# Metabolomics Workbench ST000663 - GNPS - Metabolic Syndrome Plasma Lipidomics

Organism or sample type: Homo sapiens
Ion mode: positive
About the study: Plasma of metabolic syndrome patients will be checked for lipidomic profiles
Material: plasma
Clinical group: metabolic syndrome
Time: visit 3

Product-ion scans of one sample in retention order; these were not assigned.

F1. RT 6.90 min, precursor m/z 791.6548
184.0731  100
185.0751  41
186.0781  62
187.0831  21
188.0819  9
606.5511  11
651.5333  17
777.6291  9
786.6041  9
788.6049  30
789.0395  5

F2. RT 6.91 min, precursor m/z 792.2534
184.0740  6
651.5330  100

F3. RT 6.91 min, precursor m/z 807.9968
184.0735  53
786.5996  100
787.6019  95

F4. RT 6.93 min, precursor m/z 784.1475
184.0732  100
185.0752  8

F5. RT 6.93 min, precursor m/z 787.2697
125.0005  7
184.0737  100
185.0760  5
784.0704  4

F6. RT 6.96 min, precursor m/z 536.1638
147.0647  13
149.0477  8
221.0971  4
281.0530  100
299.0645  17
326.9614  20
341.0101  19
415.0380  35
503.1061  44
519.1271  7
519.1563  13
536.1645  66

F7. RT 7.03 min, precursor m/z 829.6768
184.0733  35
812.6139  41
829.6750  100

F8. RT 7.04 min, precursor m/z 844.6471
184.0732  28
659.5869  5
786.5971  100

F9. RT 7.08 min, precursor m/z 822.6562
184.0730  100
185.0766  7
812.6144  48
813.6171  92
814.6212  77
815.6208  19

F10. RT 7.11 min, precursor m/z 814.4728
184.0731  100
185.0767  20
186.0782  6

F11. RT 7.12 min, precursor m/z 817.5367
184.0741  100
185.0754  23
186.0775  22
187.0880  13
637.5584  12
758.5109  67
759.5740  37
759.6309  57
759.6529  19
763.6013  18
804.6475  18
812.6200  22
814.6212  37
815.6583  42

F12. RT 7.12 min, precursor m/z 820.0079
184.0729  100
185.0735  7
185.0813  10
634.5684  7
636.5444  11
636.5660  24
760.5565  36
760.6290  10
761.5860  41
761.6366  73
785.6566  6
812.6232  26
813.6094  22
816.9913  6

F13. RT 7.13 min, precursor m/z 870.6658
184.0732  12
812.6134  100
870.6583  17

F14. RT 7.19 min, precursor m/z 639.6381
88.1129  51
264.2672  20
279.1156  5
282.2770  9
453.1194  10
509.1777  5
510.1886  20
516.4983  4
534.5139  23
534.5385  16
566.2383  8
566.2671  21
622.3101  100
639.6339  87

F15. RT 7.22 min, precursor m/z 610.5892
59.0609  7
311.2700  4
312.2506  4
312.2658  31
337.2766  21
338.2779  13
339.2819  41
574.5208  41
575.4867  100
575.5080  22

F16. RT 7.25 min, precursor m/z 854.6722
184.0724  18
794.6231  8
796.6202  100
854.6785  12

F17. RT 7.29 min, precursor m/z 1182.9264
184.0733  12
785.6539  10
788.6169  100
789.6163  62
790.6340  6
791.6271  7
811.6589  7
833.6403  7

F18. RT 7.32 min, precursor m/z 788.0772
184.0734  100
185.0763  26
186.0776  9
769.6468  4

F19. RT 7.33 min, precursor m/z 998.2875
267.0061  5
281.0480  7
341.0240  3
355.0700  20
359.0295  6
371.0932  7
371.1059  11
429.0898  13
445.1074  3
445.1201  20
503.1063  9
963.2412  3
963.2679  13
998.2764  100

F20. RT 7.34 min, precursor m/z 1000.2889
281.0457  6
297.0861  5
341.0172  5
355.0687  17
356.0681  6
357.0630  5
371.0986  16
372.1035  9
429.0933  9
430.0858  9
431.0819  16
445.1199  8
447.1206  8
1000.2821  100

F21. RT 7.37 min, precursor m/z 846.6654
184.0733  48
788.6155  100
829.2823  4

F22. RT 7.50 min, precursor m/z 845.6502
184.0719  20
758.5540  5
786.5464  51
786.6037  10
787.5946  100
787.6769  6
842.8882  4

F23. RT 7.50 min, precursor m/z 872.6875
184.0732  20
814.6265  100

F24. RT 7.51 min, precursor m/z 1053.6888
211.1285  4
219.1741  21
582.3098  13
744.4025  9
752.4576  5
800.4813  13
878.5325  8
906.5359  5
962.5978  5
980.5886  7
1018.6335  30
1018.6760  6
1036.6694  13
1053.6788  100

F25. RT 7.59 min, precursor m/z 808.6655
184.0733  37
262.2517  17
264.2690  9
598.5981  6
610.5961  16
625.5147  13
628.6007  45
639.5715  5
646.6111  6
749.5200  22
749.6079  4
750.6345  7
790.6507  100

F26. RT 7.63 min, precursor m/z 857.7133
184.0743  23
762.5803  7
799.6635  100
857.7025  23

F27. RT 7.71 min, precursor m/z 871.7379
184.0734  17
813.6819  100
871.7360  10

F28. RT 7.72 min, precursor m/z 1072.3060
281.0486  3
341.0146  4
355.0711  15
359.0308  1
371.1001  16
429.0891  10
445.1182  11
503.1030  4
577.1306  3
664.4464  2
1021.2447  2
1037.2666  9
1068.8961  2
1072.3035  100

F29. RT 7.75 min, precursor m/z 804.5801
184.0723  11
322.3321  3
335.3225  2
385.2711  38
420.3239  7
663.5657  12
760.6154  3
786.5807  2
787.6539  3
788.6672  11
793.6745  4
794.6841  8
794.7072  3
804.5786  100

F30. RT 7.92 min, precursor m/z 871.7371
184.0729  22
813.6795  100
871.7355  13

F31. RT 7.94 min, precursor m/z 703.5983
59.0652  5
184.0737  100
282.0448  4
342.0095  9
355.0751  9
356.0719  23
371.0954  7
372.1088  23
408.3196  5
429.3678  7
430.0818  11
446.1116  8

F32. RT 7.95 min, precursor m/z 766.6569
184.0730  5
236.2342  1
264.2672  14
282.2826  2
340.3450  1
340.3590  2
577.5016  1
581.5403  1
586.5865  8
586.6053  3
588.6138  1
604.5980  6
749.5082  1
766.6516  100

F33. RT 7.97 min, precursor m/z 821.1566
346.0050  1
378.3769  2
511.8558  3
600.6035  8
600.6298  2
601.6082  2
618.6193  8
619.6115  2
754.5328  2
780.5614  4
781.5505  2
791.1187  4
791.6180  6
821.1586  100

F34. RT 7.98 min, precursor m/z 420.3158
149.0294  3
162.9439  16
224.9523  7
325.0424  13
385.3629  9
411.3018  19
420.3142  100

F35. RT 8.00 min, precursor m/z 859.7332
184.0730  22
801.6791  100

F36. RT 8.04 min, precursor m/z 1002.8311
149.0229  15
261.1497  4
279.1586  8
313.2729  15
339.2891  15
391.2836  100
577.5173  60
595.5236  6
612.5531  58
1002.8265  16

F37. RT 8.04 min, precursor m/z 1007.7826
311.2013  5
413.2655  69
617.5098  100
878.5530  7
934.6191  15
1007.7798  49

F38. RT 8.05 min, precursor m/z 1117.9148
352.2852  5
651.5360  6
820.6549  100
821.1646  7
963.6143  6
1117.9093  49

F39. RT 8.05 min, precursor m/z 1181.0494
313.2726  19
339.2891  17
369.3504  18
551.5014  83
559.4958  8
577.5192  100
586.5260  16
586.5473  15
612.5539  96
638.5593  8
639.5704  10
802.6729  9
1163.8115  9
1181.0426  34

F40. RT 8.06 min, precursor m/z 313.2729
57.0734  6
91.0576  29
95.0831  2
149.0246  21
149.0396  3
163.1457  3
205.0887  10
257.2386  4
313.2726  100

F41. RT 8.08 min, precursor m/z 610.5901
267.0007  26
281.0546  26
355.0598  15
355.0680  100
400.9889  31

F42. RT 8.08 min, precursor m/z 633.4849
295.1997  8
339.2117  4
633.4763  100

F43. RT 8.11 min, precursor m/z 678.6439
55.0580  5
59.0610  14
59.0673  15
133.1003  19
262.2528  15
379.2767  5
407.3183  24
573.5024  28
602.5892  17
661.4771  30
678.6348  100

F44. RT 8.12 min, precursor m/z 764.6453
184.0734  5
465.3559  18
467.3706  75
491.3723  100
493.3859  29
519.3947  6
549.4819  7
575.5010  82
579.5310  52
603.5414  5
660.5014  7
704.5584  5
729.5895  6
747.6233  5

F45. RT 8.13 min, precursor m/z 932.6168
199.0752  20
219.1735  100
255.1378  47
311.2026  34
658.3863  8
714.4510  5
764.4191  12
820.4894  35
876.5461  70
932.6108  93

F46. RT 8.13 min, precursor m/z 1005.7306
199.0757  8
219.1743  52
255.1375  44
311.2003  77
367.2626  14
423.3242  11
658.3846  4
764.4240  13
820.4863  32
876.5489  65
932.6094  100
988.6685  17

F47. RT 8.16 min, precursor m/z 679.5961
59.0632  41
380.2865  3
381.2876  2
382.3003  16
408.3330  4
574.4795  4
574.5047  4
679.5970  100

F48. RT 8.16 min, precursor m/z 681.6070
440.1935  4
495.2741  5
496.2621  17
551.3235  6
552.3262  12
607.3958  7
608.3912  32
664.4571  100
681.6102  8

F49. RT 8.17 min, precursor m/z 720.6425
100.1127  16
184.0762  29
313.1442  19
321.2087  10
322.2167  8
339.2160  12
579.5069  26
579.5353  100
660.4800  6
660.5198  14
720.6489  36

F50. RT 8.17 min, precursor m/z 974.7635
264.2672  9
614.6228  10
632.6339  100
650.6447  8
756.5056  6
794.6902  8
913.6818  12
914.6689  93
914.7335  4
956.7393  95

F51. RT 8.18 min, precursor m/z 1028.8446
149.0208  8
167.0332  5
279.1658  16
337.2752  4
339.2914  14
341.3037  7
391.2845  95
603.5350  100
603.5710  7
638.5665  93
837.6789  10
1028.8571  34

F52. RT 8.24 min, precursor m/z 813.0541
184.0718  100
264.2641  11
265.2750  6
631.6344  27
632.6023  24

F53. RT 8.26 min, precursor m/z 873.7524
184.0732  19
815.6954  100
873.7489  14

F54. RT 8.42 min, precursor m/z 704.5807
184.0730  18
343.0133  7
355.0703  6
357.0713  9
371.1014  5
373.1044  8
409.3245  10
409.3418  8
431.0861  7
599.4960  8
669.1768  6
669.5380  6
687.5556  11
704.5743  100

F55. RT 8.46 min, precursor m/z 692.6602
59.0658  16
285.2817  9
289.1805  16
339.2850  11
341.3071  10
369.3541  15
395.3198  11
397.3132  8
407.3185  13
587.4980  13
616.5896  10
630.6217  13
648.6172  20
692.6533  100

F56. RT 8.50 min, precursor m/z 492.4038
102.1300  100
251.0592  20
307.1026  7
363.1760  39
419.2381  8
475.2833  44
492.4102  34

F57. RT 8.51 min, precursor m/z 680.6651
59.0634  17
381.3000  32
383.3156  70
407.3150  75
409.3311  38
435.3470  9
495.2668  17
547.4755  13
551.3278  13
575.5021  94
604.6054  7
607.3907  25
663.4485  81
680.6616  100

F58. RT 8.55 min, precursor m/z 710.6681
88.1131  100
89.1180  15
236.2412  6
413.2703  8
605.5911  8
605.6123  16
620.5084  5
623.6500  20
665.4427  5
669.2390  52

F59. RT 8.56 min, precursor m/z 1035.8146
353.2364  5
413.2626  74
414.2722  5
644.5958  54
645.5421  100
645.5917  62
931.5583  4
975.7283  6
1018.7791  5
1035.8082  34

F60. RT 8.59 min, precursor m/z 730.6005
184.0695  21
201.1607  4
287.2338  4
369.3360  20
383.2919  5
383.3097  6
409.3311  20
411.3777  2
431.3383  7
457.3308  4
670.6113  7
713.5355  14
713.5874  9
730.6012  100

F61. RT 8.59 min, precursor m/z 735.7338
88.1132  29
184.0751  4
262.2541  5
282.2808  4
328.0793  2
339.2999  3
600.6117  3
612.6064  6
630.6133  16
630.6407  5
648.6143  10
718.5184  2
718.5579  4
735.7264  100

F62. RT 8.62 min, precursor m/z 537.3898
281.0417  11
281.0589  11
520.1388  5
537.3896  100

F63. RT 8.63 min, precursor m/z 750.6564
88.1133  77
102.1297  14
103.1285  5
149.1369  5
163.0747  12
282.2769  7
364.2681  8
433.3622  17
467.4173  7
630.6026  23
664.9856  5
673.5762  24
748.1987  8
750.6457  100

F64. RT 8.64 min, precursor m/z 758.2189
207.0349  1
221.0831  3
225.0433  1
281.0503  14
295.1013  1
299.0623  4
341.0179  8
355.0709  6
359.0292  2
415.0339  6
429.0896  8
503.1058  14
741.2064  2
758.2209  100

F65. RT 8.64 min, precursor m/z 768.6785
59.0658  3
88.1126  21
184.0735  34
310.3109  28
361.2763  30
361.3079  7
389.3047  9
579.5301  19
585.4928  6
627.5178  9
627.5379  9
627.5600  6
751.5505  22
768.6858  100

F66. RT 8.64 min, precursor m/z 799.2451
59.0634  13
149.0249  4
167.0302  1
391.2847  13
392.3096  4
408.3153  1
525.4012  4
799.2440  100

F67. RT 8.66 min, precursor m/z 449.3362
59.0627  100
449.3354  95

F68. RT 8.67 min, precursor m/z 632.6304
262.2528  2
263.2527  4
263.2686  2
264.2611  2
266.2818  25
268.3009  4
284.2908  5
366.3801  4
606.6185  1
614.6218  36
630.6454  1
632.6322  100

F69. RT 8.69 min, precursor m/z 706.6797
59.0634  21
383.3176  20
385.3443  22
407.3120  70
409.3312  83
411.3484  30
433.3300  46
435.3406  22
461.3649  23
547.4729  62
573.4804  41
601.5193  100
689.5665  20
706.6807  84

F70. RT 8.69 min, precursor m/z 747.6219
59.0625  64
147.1151  10
184.0727  24
369.3452  100
370.3522  77
432.3459  8
612.6016  10
687.5578  84
730.5511  43

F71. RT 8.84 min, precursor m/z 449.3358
58.8842  5
59.0626  100
449.3332  99

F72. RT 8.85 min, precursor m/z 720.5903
149.0262  9
161.1319  7
184.0717  9
279.1532  7
313.1475  24
335.2260  25
369.3531  100
391.2727  15
425.3640  17
475.3688  7
579.5311  64
703.5412  12
703.5534  19
720.5856  64

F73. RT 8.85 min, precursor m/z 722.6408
88.1127  6
147.1155  5
369.3523  66
370.3607  4
579.3654  9
607.5701  7
635.5281  14
687.5723  6
705.5001  100
722.6396  46

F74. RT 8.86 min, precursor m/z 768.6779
88.1134  21
102.1292  3
184.0711  11
282.2766  5
341.3049  3
467.3729  30
495.4044  27
549.4762  4
579.5029  3
579.5341  24
627.5175  3
627.5503  2
708.5812  4
768.6665  100

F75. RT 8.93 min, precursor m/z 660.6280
660.4388  20
660.5138  3
660.5302  16
660.6237  100
660.6638  3

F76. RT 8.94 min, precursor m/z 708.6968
59.0632  22
409.3301  53
411.3456  64
435.3455  61
437.3603  11
463.3784  10
491.4071  13
519.4372  11
547.4700  9
575.5016  78
603.5312  24
632.6304  9
691.5844  4
708.6880  100

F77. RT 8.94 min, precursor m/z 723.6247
59.0638  11
59.0740  3
74.0979  2
264.2700  8
283.2840  4
409.3360  2
411.3479  5
435.3600  7
632.6096  6
632.6343  14
650.6403  20
706.5103  25
706.5315  10
723.6194  100

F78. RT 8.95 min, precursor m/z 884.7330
184.0754  3
563.4590  6
573.4850  13
587.4626  13
589.4741  3
589.4933  4
597.4962  3
599.5057  5
611.4587  6
613.4767  15
824.5721  5
849.6938  11
867.7025  26
884.7252  100

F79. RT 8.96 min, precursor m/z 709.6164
59.0627  6
263.2390  3
409.3300  13
410.3312  15
411.3470  21
412.3503  20
435.3460  16
436.3503  24
438.3580  4
575.5004  14
576.5046  40
603.5317  6
604.5394  14
709.6132  100

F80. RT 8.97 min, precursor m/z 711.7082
59.0643  36
410.3344  70
411.3401  26
412.3362  32
414.3597  32
436.3470  41
437.3573  33
438.3558  98
576.5016  60
577.4974  31
577.5330  53
606.5487  45
632.6428  59
711.7071  100

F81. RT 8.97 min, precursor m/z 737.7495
88.1137  42
264.2682  6
614.6201  3
632.6336  27
650.6409  9
702.5843  2
737.7481  100

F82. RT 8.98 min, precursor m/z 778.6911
88.1133  21
473.3257  7
479.3087  9
491.3486  8
505.3917  7
521.4515  14
547.4658  10
549.4915  24
575.5023  100
743.6191  71
743.6551  7
761.6170  13
761.6508  8
778.6943  41

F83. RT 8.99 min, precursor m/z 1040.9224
264.2693  6
614.6221  6
632.6302  100
650.6403  47

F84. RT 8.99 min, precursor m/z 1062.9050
413.2679  9
672.6221  100
1045.8365  9
1062.8992  50

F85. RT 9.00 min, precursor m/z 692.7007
59.0625  25
302.1554  15
307.2580  19
328.9561  5
339.2922  30
368.3942  6
391.2974  8
577.5342  5
657.5701  8
657.5809  34
674.6376  23
675.5176  10
675.6332  8
692.7040  100

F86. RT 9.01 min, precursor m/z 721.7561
88.1133  40
341.2082  21
397.2745  13
425.2753  9
448.3518  7
451.2200  10
576.4977  18
580.5364  24
593.5308  8
619.5113  8
634.6514  17
647.5054  10
703.5642  94
721.7551  100

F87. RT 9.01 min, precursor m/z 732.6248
184.0716  42
369.3567  6
411.3516  17
459.3432  20
461.3677  10
487.3747  13
509.4594  7
545.4560  6
549.4843  100
573.4848  5
627.5380  6
672.6392  6

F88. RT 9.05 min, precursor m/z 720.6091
184.0724  7
278.2831  4
313.1441  10
335.2209  5
369.3520  34
391.2849  8
423.3434  19
423.3700  5
423.3905  5
447.3412  24
575.5038  33
579.5296  29
685.6248  12
720.6083  100

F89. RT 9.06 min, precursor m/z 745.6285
59.0641  35
184.0679  32
184.0799  19
185.0698  12
186.1841  16
219.1767  8
340.2921  16
604.5187  54
667.4996  44
685.4094  22
685.4713  60
685.5303  7
687.6425  100
700.5927  8

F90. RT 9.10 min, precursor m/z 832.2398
184.0736  2
221.0838  5
281.0508  8
299.0611  2
341.0175  3
355.0693  29
400.9930  2
415.0384  4
429.0888  4
503.1067  5
520.4497  2
577.1208  2
600.5090  4
832.2371  100

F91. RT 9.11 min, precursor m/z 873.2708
184.0727  21
573.4579  9
575.5049  13
587.4822  10
598.4883  7
613.4800  14
686.6298  7
781.2220  8
785.5657  8
786.6338  7
854.7064  8
855.7079  31
855.7407  30
873.2584  100
